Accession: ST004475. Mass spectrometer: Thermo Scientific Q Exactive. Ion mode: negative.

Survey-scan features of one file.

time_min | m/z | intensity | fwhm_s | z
3.17 | 86.025 | 6.8e4 | 19 | -
3.17 | 132.900 | 4.1e4 | 7 | -
3.17 | 248.973 | 3.2e4 | 6 | -
3.17 | 213.052 | 3.0e4 | 8 | -
3.18 | 99.045 | 1.5e5 | 39 | -
3.18 | 118.014 | 5.6e4 | 11 | -
3.18 | 95.980 | 5.3e4 | 25 | -
3.18 | 227.129 | 3.6e4 | 145 | -
3.18 | 91.030 | 3.5e4 | 4 | -
3.19 | 87.045 | 1.6e5 | 67 | -
3.19 | 191.056 | 8.8e4 | 15 | -
3.19 | 246.005 | 6.1e4 | 10 | -
3.20 | 253.086 | 3.2e5 | 12 | -
3.20 | 76.970 | 7.4e4 | 50 | -
3.20 | 78.919 | 4.3e4 | 111 | -
3.20 | 118.023 | 4.2e4 | 14 | -
3.20 | 346.260 | 3.3e4 | 60 | -
3.20 | 327.180 | 3.1e4 | 36 | -
3.20 | 269.139 | 3.0e4 | 50 | -
3.21 | 348.087 | 2.2e5 | 14 | -
3.21 | 293.176 | 1.5e5 | 116 | -
3.21 | 181.966 | 1.2e5 | 38 | -
3.21 | 185.154 | 6.6e4 | 72 | -
3.21 | 271.119 | 4.3e4 | 38 | -
3.21 | 315.181 | 3.4e4 | 33 | -
3.22 | 156.998 | 9.8e4 | 63 | -
3.22 | 301.217 | 7.8e4 | 61 | -
3.22 | 297.243 | 7.3e4 | 72 | -
3.22 | 298.156 | 4.9e4 | 36 | -
3.22 | 252.073 | 2.9e4 | 37 | -
3.23 | 186.103 | 2.3e5 | 180 | -
3.23 | 82.041 | 7.5e4 | 178 | -
3.23 | 211.134 | 5.7e4 | 113 | -
3.23 | 83.001 | 5.5e4 | 5 | -
3.23 | 351.166 | 3.4e4 | 26 | -
3.24 | 226.075 | 1.6e5 | 24 | -
3.24 | 140.964 | 1.0e5 | 5 | -
3.24 | 299.201 | 8.4e4 | 46 | -
3.24 | 269.212 | 7.0e4 | 102 | -
3.24 | 391.197 | 3.6e4 | 30 | -
